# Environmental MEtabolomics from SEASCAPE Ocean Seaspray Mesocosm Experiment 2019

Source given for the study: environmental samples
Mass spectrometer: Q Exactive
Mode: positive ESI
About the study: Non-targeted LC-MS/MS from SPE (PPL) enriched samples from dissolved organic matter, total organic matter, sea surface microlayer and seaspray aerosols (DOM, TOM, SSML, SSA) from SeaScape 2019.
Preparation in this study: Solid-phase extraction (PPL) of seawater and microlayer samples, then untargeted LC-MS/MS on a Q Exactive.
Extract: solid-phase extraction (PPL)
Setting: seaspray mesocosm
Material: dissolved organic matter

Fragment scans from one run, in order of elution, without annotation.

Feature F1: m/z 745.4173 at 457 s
{mass_to_charge:745.418 intensity:999}

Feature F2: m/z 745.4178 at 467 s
{mass_to_charge:745.418 intensity:999; mass_to_charge:122.071 intensity:8}

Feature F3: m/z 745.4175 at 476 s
{mass_to_charge:745.418 intensity:999; mass_to_charge:122.071 intensity:6}

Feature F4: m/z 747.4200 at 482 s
{mass_to_charge:747.422 intensity:999; mass_to_charge:206.477 intensity:16}

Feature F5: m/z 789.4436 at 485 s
{mass_to_charge:789.443 intensity:999}

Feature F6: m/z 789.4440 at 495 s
{mass_to_charge:789.444 intensity:999}

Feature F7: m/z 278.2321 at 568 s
{mass_to_charge:232.133 intensity:999; mass_to_charge:260.128 intensity:917; mass_to_charge:260.108 intensity:885; mass_to_charge:218.116 intensity:813}

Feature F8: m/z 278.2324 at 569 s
{mass_to_charge:260.109 intensity:999; mass_to_charge:218.116 intensity:589; mass_to_charge:260.164 intensity:490; mass_to_charge:220.101 intensity:464}

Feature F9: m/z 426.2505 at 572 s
{mass_to_charge:408.230 intensity:999; mass_to_charge:96.080 intensity:266; mass_to_charge:409.233 intensity:134; mass_to_charge:231.138 intensity:69; mass_to_charge:249.148 intensity:47; mass_to_charge:114.091 intensity:42; mass_to_charge:97.064 intensity:41; mass_to_charge:189.127 intensity:40; mass_to_charge:277.143 intensity:38; mass_to_charge:154.086 intensity:37; mass_to_charge:119.085 intensity:37; mass_to_charge:207.138 intensity:35; mass_to_charge:94.065 intensity:32; mass_to_charge:145.101 intensity:29; mass_to_charge:288.196 intensity:29; mass_to_charge:109.064 intensity:29; mass_to_charge:236.165 intensity:29; mass_to_charge:161.132 intensity:28}

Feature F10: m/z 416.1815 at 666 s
{mass_to_charge:261.130 intensity:999; mass_to_charge:345.188 intensity:924; mass_to_charge:273.167 intensity:84; mass_to_charge:143.025 intensity:36; mass_to_charge:125.096 intensity:35; mass_to_charge:93.070 intensity:32; mass_to_charge:149.095 intensity:21; mass_to_charge:123.079 intensity:20}

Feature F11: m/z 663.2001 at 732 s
{mass_to_charge:517.142 intensity:999; mass_to_charge:663.200 intensity:697; mass_to_charge:173.096 intensity:452; mass_to_charge:473.153 intensity:191; mass_to_charge:590.172 intensity:177; mass_to_charge:518.146 intensity:164; mass_to_charge:587.182 intensity:149; mass_to_charge:545.174 intensity:134; mass_to_charge:544.159 intensity:82; mass_to_charge:645.184 intensity:80; mass_to_charge:575.146 intensity:59; mass_to_charge:489.108 intensity:59; mass_to_charge:512.135 intensity:45; mass_to_charge:503.128 intensity:45; mass_to_charge:556.076 intensity:44; mass_to_charge:109.100 intensity:43}

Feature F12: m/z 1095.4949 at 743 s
{mass_to_charge:583.358 intensity:999; mass_to_charge:584.361 intensity:427; mass_to_charge:565.348 intensity:113; mass_to_charge:205.096 intensity:66; mass_to_charge:566.346 intensity:55; mass_to_charge:249.085 intensity:54; mass_to_charge:397.160 intensity:47; mass_to_charge:353.133 intensity:42}

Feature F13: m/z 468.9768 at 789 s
{mass_to_charge:468.977 intensity:999; mass_to_charge:174.067 intensity:483; mass_to_charge:169.013 intensity:215; mass_to_charge:175.075 intensity:167; mass_to_charge:186.016 intensity:91; mass_to_charge:326.951 intensity:53; mass_to_charge:300.971 intensity:44; mass_to_charge:324.063 intensity:30; mass_to_charge:342.072 intensity:22; mass_to_charge:341.064 intensity:22; mass_to_charge:327.050 intensity:19; mass_to_charge:187.023 intensity:14; mass_to_charge:296.068 intensity:14; mass_to_charge:209.044 intensity:14; mass_to_charge:325.070 intensity:13; mass_to_charge:208.037 intensity:12}

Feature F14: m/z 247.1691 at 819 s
{mass_to_charge:211.148 intensity:999; mass_to_charge:247.166 intensity:635; mass_to_charge:159.117 intensity:618; mass_to_charge:157.101 intensity:602; mass_to_charge:155.085 intensity:575; mass_to_charge:199.148 intensity:553; mass_to_charge:229.159 intensity:465; mass_to_charge:131.086 intensity:435; mass_to_charge:169.101 intensity:343; mass_to_charge:81.070 intensity:297; mass_to_charge:105.070 intensity:249; mass_to_charge:183.117 intensity:243; mass_to_charge:133.101 intensity:216; mass_to_charge:187.112 intensity:206; mass_to_charge:201.164 intensity:203; mass_to_charge:107.085 intensity:191; mass_to_charge:143.086 intensity:185; mass_to_charge:145.101 intensity:184}

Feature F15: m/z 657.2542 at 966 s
{mass_to_charge:525.210 intensity:999; mass_to_charge:539.228 intensity:841; mass_to_charge:511.233 intensity:613; mass_to_charge:570.246 intensity:345; mass_to_charge:526.210 intensity:302; mass_to_charge:540.231 intensity:292; mass_to_charge:512.237 intensity:254; mass_to_charge:597.234 intensity:225; mass_to_charge:535.234 intensity:131; mass_to_charge:536.239 intensity:130; mass_to_charge:571.249 intensity:129; mass_to_charge:553.244 intensity:113; mass_to_charge:495.239 intensity:105; mass_to_charge:537.206 intensity:88; mass_to_charge:598.236 intensity:85; mass_to_charge:510.224 intensity:59; mass_to_charge:467.244 intensity:50; mass_to_charge:554.246 intensity:50}

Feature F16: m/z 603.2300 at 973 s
{mass_to_charge:559.244 intensity:999; mass_to_charge:523.224 intensity:313; mass_to_charge:515.255 intensity:193; mass_to_charge:497.245 intensity:115; mass_to_charge:541.234 intensity:106; mass_to_charge:557.238 intensity:88; mass_to_charge:558.243 intensity:60; mass_to_charge:471.190 intensity:48; mass_to_charge:530.200 intensity:47; mass_to_charge:486.212 intensity:46; mass_to_charge:514.246 intensity:41; mass_to_charge:495.231 intensity:38; mass_to_charge:521.215 intensity:36; mass_to_charge:271.139 intensity:32; mass_to_charge:513.241 intensity:31; mass_to_charge:471.259 intensity:29; mass_to_charge:594.770 intensity:22}

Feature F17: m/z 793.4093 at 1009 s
{mass_to_charge:332.194 intensity:999; mass_to_charge:618.326 intensity:369; mass_to_charge:479.262 intensity:333; mass_to_charge:636.336 intensity:258; mass_to_charge:380.194 intensity:252; mass_to_charge:398.205 intensity:234; mass_to_charge:314.183 intensity:204; mass_to_charge:511.290 intensity:170; mass_to_charge:525.267 intensity:165; mass_to_charge:600.317 intensity:137; mass_to_charge:461.251 intensity:127; mass_to_charge:590.329 intensity:120; mass_to_charge:507.256 intensity:109; mass_to_charge:562.337 intensity:103; mass_to_charge:592.348 intensity:97; mass_to_charge:360.188 intensity:86; mass_to_charge:261.121 intensity:78; mass_to_charge:574.334 intensity:76}

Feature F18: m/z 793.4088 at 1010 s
{mass_to_charge:332.194 intensity:999; mass_to_charge:618.326 intensity:393; mass_to_charge:636.335 intensity:268; mass_to_charge:479.263 intensity:250; mass_to_charge:380.195 intensity:246; mass_to_charge:314.184 intensity:209; mass_to_charge:398.204 intensity:201; mass_to_charge:511.289 intensity:165; mass_to_charge:525.268 intensity:161; mass_to_charge:461.252 intensity:153; mass_to_charge:600.313 intensity:139; mass_to_charge:590.332 intensity:130; mass_to_charge:360.191 intensity:111; mass_to_charge:507.259 intensity:107; mass_to_charge:574.337 intensity:94; mass_to_charge:592.349 intensity:83; mass_to_charge:562.338 intensity:79; mass_to_charge:544.326 intensity:75}

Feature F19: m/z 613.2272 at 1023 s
{mass_to_charge:569.238 intensity:999; mass_to_charge:525.249 intensity:553; mass_to_charge:533.217 intensity:417; mass_to_charge:507.239 intensity:204; mass_to_charge:551.228 intensity:188; mass_to_charge:481.254 intensity:112; mass_to_charge:481.191 intensity:94; mass_to_charge:463.252 intensity:90; mass_to_charge:496.209 intensity:70; mass_to_charge:540.201 intensity:45; mass_to_charge:269.130 intensity:36; mass_to_charge:149.022 intensity:34; mass_to_charge:467.166 intensity:28; mass_to_charge:452.221 intensity:27}

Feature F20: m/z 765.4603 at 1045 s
{mass_to_charge:693.438 intensity:999; mass_to_charge:621.418 intensity:498; mass_to_charge:765.463 intensity:292; mass_to_charge:577.533 intensity:82; mass_to_charge:421.418 intensity:54; mass_to_charge:461.267 intensity:49; mass_to_charge:422.240 intensity:48; mass_to_charge:129.997 intensity:48; mass_to_charge:412.500 intensity:46; mass_to_charge:217.002 intensity:46; mass_to_charge:292.931 intensity:45; mass_to_charge:234.735 intensity:45; mass_to_charge:82.952 intensity:44; mass_to_charge:76.080 intensity:43; mass_to_charge:339.137 intensity:43; mass_to_charge:314.855 intensity:41}

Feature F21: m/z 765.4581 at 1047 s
{mass_to_charge:693.438 intensity:999; mass_to_charge:621.418 intensity:716; mass_to_charge:765.464 intensity:350; mass_to_charge:119.084 intensity:83; mass_to_charge:554.377 intensity:61; mass_to_charge:353.045 intensity:60; mass_to_charge:522.103 intensity:58; mass_to_charge:173.095 intensity:57; mass_to_charge:369.840 intensity:56}

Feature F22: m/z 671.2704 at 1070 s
{mass_to_charge:553.244 intensity:999; mass_to_charge:525.216 intensity:865; mass_to_charge:584.263 intensity:392; mass_to_charge:482.266 intensity:249; mass_to_charge:611.251 intensity:222; mass_to_charge:481.260 intensity:177; mass_to_charge:535.234 intensity:164; mass_to_charge:567.263 intensity:157; mass_to_charge:554.247 intensity:144; mass_to_charge:536.238 intensity:144; mass_to_charge:467.244 intensity:139; mass_to_charge:539.268 intensity:133; mass_to_charge:509.254 intensity:132; mass_to_charge:540.275 intensity:114; mass_to_charge:524.242 intensity:99; mass_to_charge:526.219 intensity:99; mass_to_charge:483.230 intensity:89; mass_to_charge:599.283 intensity:78}

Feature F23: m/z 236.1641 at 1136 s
{mass_to_charge:236.166 intensity:999; mass_to_charge:176.143 intensity:482; mass_to_charge:191.167 intensity:427; mass_to_charge:163.099 intensity:413; mass_to_charge:166.086 intensity:389; mass_to_charge:162.091 intensity:220; mass_to_charge:219.161 intensity:176; mass_to_charge:192.057 intensity:101; mass_to_charge:224.062 intensity:99; mass_to_charge:178.123 intensity:98; mass_to_charge:150.091 intensity:83; mass_to_charge:120.080 intensity:79; mass_to_charge:136.076 intensity:78; mass_to_charge:190.158 intensity:78; mass_to_charge:180.109 intensity:72; mass_to_charge:204.137 intensity:71; mass_to_charge:93.070 intensity:69; mass_to_charge:216.057 intensity:64}

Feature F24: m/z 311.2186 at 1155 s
{mass_to_charge:311.219 intensity:999; mass_to_charge:195.138 intensity:16; mass_to_charge:209.116 intensity:7; mass_to_charge:265.157 intensity:5; mass_to_charge:109.100 intensity:5}

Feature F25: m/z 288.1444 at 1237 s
{mass_to_charge:175.042 intensity:999; mass_to_charge:193.053 intensity:885; mass_to_charge:209.048 intensity:807; mass_to_charge:191.037 intensity:772; mass_to_charge:189.058 intensity:733; mass_to_charge:187.042 intensity:559; mass_to_charge:288.140 intensity:382; mass_to_charge:173.026 intensity:325; mass_to_charge:205.053 intensity:102; mass_to_charge:216.068 intensity:97; mass_to_charge:207.068 intensity:96; mass_to_charge:91.057 intensity:93; mass_to_charge:232.063 intensity:90; mass_to_charge:273.125 intensity:89; mass_to_charge:149.044 intensity:85; mass_to_charge:263.999 intensity:75; mass_to_charge:151.024 intensity:65; mass_to_charge:249.095 intensity:61}

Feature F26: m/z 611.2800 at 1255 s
{mass_to_charge:533.245 intensity:999; mass_to_charge:561.239 intensity:667; mass_to_charge:552.263 intensity:423; mass_to_charge:517.250 intensity:406; mass_to_charge:487.240 intensity:340; mass_to_charge:593.266 intensity:338; mass_to_charge:611.275 intensity:325; mass_to_charge:551.255 intensity:218; mass_to_charge:505.250 intensity:185; mass_to_charge:478.223 intensity:146; mass_to_charge:532.239 intensity:141; mass_to_charge:515.234 intensity:121; mass_to_charge:461.220 intensity:119; mass_to_charge:477.216 intensity:115; mass_to_charge:543.226 intensity:108; mass_to_charge:579.243 intensity:101; mass_to_charge:523.257 intensity:97; mass_to_charge:479.232 intensity:97}

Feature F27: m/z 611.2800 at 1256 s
{mass_to_charge:533.245 intensity:999; mass_to_charge:561.240 intensity:600; mass_to_charge:517.250 intensity:394; mass_to_charge:552.266 intensity:365; mass_to_charge:593.265 intensity:281; mass_to_charge:487.236 intensity:240; mass_to_charge:505.255 intensity:232; mass_to_charge:551.253 intensity:218; mass_to_charge:523.256 intensity:203; mass_to_charge:579.248 intensity:180; mass_to_charge:479.235 intensity:143; mass_to_charge:115.086 intensity:134; mass_to_charge:532.241 intensity:134; mass_to_charge:515.236 intensity:129; mass_to_charge:478.225 intensity:125; mass_to_charge:504.242 intensity:115; mass_to_charge:543.220 intensity:115; mass_to_charge:488.209 intensity:109}

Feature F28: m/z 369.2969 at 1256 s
{mass_to_charge:369.297 intensity:999; mass_to_charge:324.326 intensity:14}

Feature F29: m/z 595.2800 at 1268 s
{mass_to_charge:595.281 intensity:999; mass_to_charge:535.260 intensity:950; mass_to_charge:534.257 intensity:199; mass_to_charge:462.232 intensity:87; mass_to_charge:463.239 intensity:82; mass_to_charge:536.263 intensity:66; mass_to_charge:533.256 intensity:60; mass_to_charge:461.227 intensity:59; mass_to_charge:507.226 intensity:54; mass_to_charge:567.290 intensity:40; mass_to_charge:566.233 intensity:32; mass_to_charge:494.256 intensity:31; mass_to_charge:449.222 intensity:29; mass_to_charge:460.222 intensity:23; mass_to_charge:448.217 intensity:22}

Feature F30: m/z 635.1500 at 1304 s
{mass_to_charge:635.149 intensity:999; mass_to_charge:220.153 intensity:54; mass_to_charge:451.948 intensity:53; mass_to_charge:197.826 intensity:53; mass_to_charge:91.009 intensity:51; mass_to_charge:515.001 intensity:51; mass_to_charge:194.893 intensity:50; mass_to_charge:108.021 intensity:47; mass_to_charge:149.957 intensity:45; mass_to_charge:79.926 intensity:45}

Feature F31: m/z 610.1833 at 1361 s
{mass_to_charge:91.057 intensity:999; mass_to_charge:299.061 intensity:925; mass_to_charge:239.095 intensity:815; mass_to_charge:285.009 intensity:805; mass_to_charge:355.069 intensity:616; mass_to_charge:167.056 intensity:512; mass_to_charge:303.020 intensity:446; mass_to_charge:418.994 intensity:408; mass_to_charge:268.977 intensity:326; mass_to_charge:114.073 intensity:266; mass_to_charge:344.974 intensity:227; mass_to_charge:149.044 intensity:205; mass_to_charge:221.083 intensity:195; mass_to_charge:286.986 intensity:152; mass_to_charge:281.048 intensity:124; mass_to_charge:525.009 intensity:75; mass_to_charge:373.075 intensity:68; mass_to_charge:70.048 intensity:65}

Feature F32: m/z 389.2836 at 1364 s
{mass_to_charge:389.287 intensity:999; mass_to_charge:264.151 intensity:324; mass_to_charge:69.070 intensity:178; mass_to_charge:265.157 intensity:176; mass_to_charge:249.126 intensity:141; mass_to_charge:247.147 intensity:101; mass_to_charge:263.142 intensity:84; mass_to_charge:83.085 intensity:68; mass_to_charge:214.921 intensity:43; mass_to_charge:209.133 intensity:33; mass_to_charge:81.069 intensity:33}

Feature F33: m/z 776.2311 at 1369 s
{mass_to_charge:299.061 intensity:999; mass_to_charge:359.028 intensity:620; mass_to_charge:91.057 intensity:599; mass_to_charge:355.070 intensity:521; mass_to_charge:285.009 intensity:506; mass_to_charge:225.043 intensity:296; mass_to_charge:303.021 intensity:287; mass_to_charge:223.063 intensity:243; mass_to_charge:167.055 intensity:221; mass_to_charge:268.979 intensity:157; mass_to_charge:114.073 intensity:127; mass_to_charge:286.990 intensity:114; mass_to_charge:149.045 intensity:104; mass_to_charge:344.976 intensity:104; mass_to_charge:281.054 intensity:100; mass_to_charge:373.081 intensity:95; mass_to_charge:342.999 intensity:86; mass_to_charge:89.907 intensity:77}

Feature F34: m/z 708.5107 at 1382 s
{mass_to_charge:495.266 intensity:999; mass_to_charge:439.203 intensity:332; mass_to_charge:551.327 intensity:200; mass_to_charge:383.142 intensity:62; mass_to_charge:607.391 intensity:24; mass_to_charge:327.078 intensity:23}

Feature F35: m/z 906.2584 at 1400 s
{mass_to_charge:359.028 intensity:999; mass_to_charge:299.061 intensity:971; mass_to_charge:239.095 intensity:691; mass_to_charge:167.055 intensity:654; mass_to_charge:225.043 intensity:527; mass_to_charge:91.057 intensity:422; mass_to_charge:285.008 intensity:346; mass_to_charge:355.069 intensity:312; mass_to_charge:344.974 intensity:197; mass_to_charge:418.990 intensity:196; mass_to_charge:303.016 intensity:188; mass_to_charge:227.020 intensity:180; mass_to_charge:149.044 intensity:178; mass_to_charge:221.083 intensity:174; mass_to_charge:268.976 intensity:169; mass_to_charge:281.052 intensity:104; mass_to_charge:342.996 intensity:104; mass_to_charge:341.014 intensity:95}

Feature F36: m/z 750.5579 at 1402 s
{mass_to_charge:453.219 intensity:999; mass_to_charge:327.078 intensity:940; mass_to_charge:579.359 intensity:448; mass_to_charge:71.085 intensity:115; mass_to_charge:705.502 intensity:66; mass_to_charge:85.100 intensity:61; mass_to_charge:144.970 intensity:25}

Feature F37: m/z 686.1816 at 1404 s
{mass_to_charge:299.061 intensity:999; mass_to_charge:225.043 intensity:443; mass_to_charge:223.064 intensity:374; mass_to_charge:91.057 intensity:265; mass_to_charge:355.068 intensity:258; mass_to_charge:285.010 intensity:239; mass_to_charge:359.030 intensity:206; mass_to_charge:303.020 intensity:155; mass_to_charge:227.022 intensity:133; mass_to_charge:281.049 intensity:104; mass_to_charge:268.978 intensity:77; mass_to_charge:283.028 intensity:68; mass_to_charge:373.079 intensity:61; mass_to_charge:286.987 intensity:56; mass_to_charge:114.073 intensity:50; mass_to_charge:473.062 intensity:48; mass_to_charge:132.114 intensity:37; mass_to_charge:104.947 intensity:37}

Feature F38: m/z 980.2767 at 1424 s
{mass_to_charge:299.061 intensity:999; mass_to_charge:359.028 intensity:702; mass_to_charge:239.095 intensity:592; mass_to_charge:167.055 intensity:582; mass_to_charge:225.042 intensity:389; mass_to_charge:91.057 intensity:259; mass_to_charge:344.974 intensity:203; mass_to_charge:285.009 intensity:201; mass_to_charge:355.067 intensity:181; mass_to_charge:303.018 intensity:156; mass_to_charge:149.044 intensity:147; mass_to_charge:227.020 intensity:140; mass_to_charge:418.993 intensity:134; mass_to_charge:221.084 intensity:131; mass_to_charge:281.051 intensity:116; mass_to_charge:73.046 intensity:105; mass_to_charge:268.979 intensity:96; mass_to_charge:160.969 intensity:72}

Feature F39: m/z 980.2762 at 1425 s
{mass_to_charge:299.061 intensity:999; mass_to_charge:359.028 intensity:811; mass_to_charge:239.094 intensity:643; mass_to_charge:167.055 intensity:524; mass_to_charge:225.043 intensity:486; mass_to_charge:91.057 intensity:280; mass_to_charge:344.976 intensity:250; mass_to_charge:285.009 intensity:244; mass_to_charge:149.045 intensity:243; mass_to_charge:303.020 intensity:144; mass_to_charge:221.083 intensity:133; mass_to_charge:227.023 intensity:129; mass_to_charge:418.995 intensity:121; mass_to_charge:355.071 intensity:118; mass_to_charge:281.051 intensity:108; mass_to_charge:256.092 intensity:90; mass_to_charge:268.976 intensity:88; mass_to_charge:134.821 intensity:69}

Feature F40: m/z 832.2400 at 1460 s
{mass_to_charge:299.061 intensity:999; mass_to_charge:239.095 intensity:590; mass_to_charge:167.055 intensity:523; mass_to_charge:359.028 intensity:432; mass_to_charge:285.009 intensity:359; mass_to_charge:355.070 intensity:338; mass_to_charge:91.057 intensity:309; mass_to_charge:344.976 intensity:274; mass_to_charge:225.043 intensity:273; mass_to_charge:303.020 intensity:178; mass_to_charge:149.045 intensity:178; mass_to_charge:418.996 intensity:173; mass_to_charge:268.978 intensity:159; mass_to_charge:221.084 intensity:133; mass_to_charge:281.050 intensity:102; mass_to_charge:227.022 intensity:86; mass_to_charge:73.047 intensity:69; mass_to_charge:283.031 intensity:59}

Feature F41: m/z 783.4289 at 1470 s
{mass_to_charge:555.220 intensity:999; mass_to_charge:329.027 intensity:291; mass_to_charge:270.986 intensity:260; mass_to_charge:273.180 intensity:186; mass_to_charge:783.420 intensity:121; mass_to_charge:288.997 intensity:47; mass_to_charge:453.284 intensity:38; mass_to_charge:198.965 intensity:27; mass_to_charge:560.486 intensity:27; mass_to_charge:600.689 intensity:26; mass_to_charge:247.926 intensity:26; mass_to_charge:437.845 intensity:26; mass_to_charge:82.987 intensity:25; mass_to_charge:598.159 intensity:24; mass_to_charge:406.819 intensity:24; mass_to_charge:323.039 intensity:24; mass_to_charge:528.644 intensity:23; mass_to_charge:292.828 intensity:23}

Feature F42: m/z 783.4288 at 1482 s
{mass_to_charge:555.220 intensity:999; mass_to_charge:329.028 intensity:322; mass_to_charge:270.986 intensity:311; mass_to_charge:273.180 intensity:198; mass_to_charge:556.224 intensity:114; mass_to_charge:783.429 intensity:90; mass_to_charge:288.995 intensity:69; mass_to_charge:453.282 intensity:40; mass_to_charge:198.964 intensity:26; mass_to_charge:230.993 intensity:22}

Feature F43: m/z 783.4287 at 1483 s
{mass_to_charge:555.220 intensity:999; mass_to_charge:329.027 intensity:359; mass_to_charge:270.985 intensity:330; mass_to_charge:556.223 intensity:271; mass_to_charge:273.180 intensity:226; mass_to_charge:288.996 intensity:73; mass_to_charge:783.427 intensity:68; mass_to_charge:453.282 intensity:48; mass_to_charge:557.220 intensity:42; mass_to_charge:330.030 intensity:42; mass_to_charge:274.183 intensity:36; mass_to_charge:198.964 intensity:28; mass_to_charge:271.989 intensity:24; mass_to_charge:230.993 intensity:20}

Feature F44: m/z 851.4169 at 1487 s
{mass_to_charge:555.220 intensity:999; mass_to_charge:270.986 intensity:203; mass_to_charge:783.429 intensity:186; mass_to_charge:329.028 intensity:184; mass_to_charge:273.180 intensity:145; mass_to_charge:345.023 intensity:39; mass_to_charge:288.994 intensity:29; mass_to_charge:453.276 intensity:28; mass_to_charge:148.925 intensity:22}

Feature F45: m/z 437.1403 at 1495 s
{mass_to_charge:232.075 intensity:999; mass_to_charge:219.068 intensity:825; mass_to_charge:233.083 intensity:780; mass_to_charge:246.092 intensity:521; mass_to_charge:432.134 intensity:518; mass_to_charge:231.068 intensity:343; mass_to_charge:191.036 intensity:343; mass_to_charge:218.060 intensity:313; mass_to_charge:334.167 intensity:282; mass_to_charge:274.123 intensity:248; mass_to_charge:207.032 intensity:217; mass_to_charge:205.052 intensity:213; mass_to_charge:409.120 intensity:207; mass_to_charge:193.016 intensity:202; mass_to_charge:311.025 intensity:183; mass_to_charge:273.117 intensity:172; mass_to_charge:414.125 intensity:170; mass_to_charge:217.052 intensity:156}

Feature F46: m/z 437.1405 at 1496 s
{mass_to_charge:232.076 intensity:999; mass_to_charge:219.068 intensity:915; mass_to_charge:233.083 intensity:584; mass_to_charge:246.091 intensity:497; mass_to_charge:432.135 intensity:493; mass_to_charge:231.068 intensity:358; mass_to_charge:218.060 intensity:343; mass_to_charge:191.037 intensity:265; mass_to_charge:334.167 intensity:255; mass_to_charge:409.118 intensity:218; mass_to_charge:274.123 intensity:211; mass_to_charge:193.016 intensity:191; mass_to_charge:311.025 intensity:185; mass_to_charge:207.032 intensity:181; mass_to_charge:273.116 intensity:180; mass_to_charge:205.051 intensity:174; mass_to_charge:414.123 intensity:166; mass_to_charge:217.053 intensity:150}
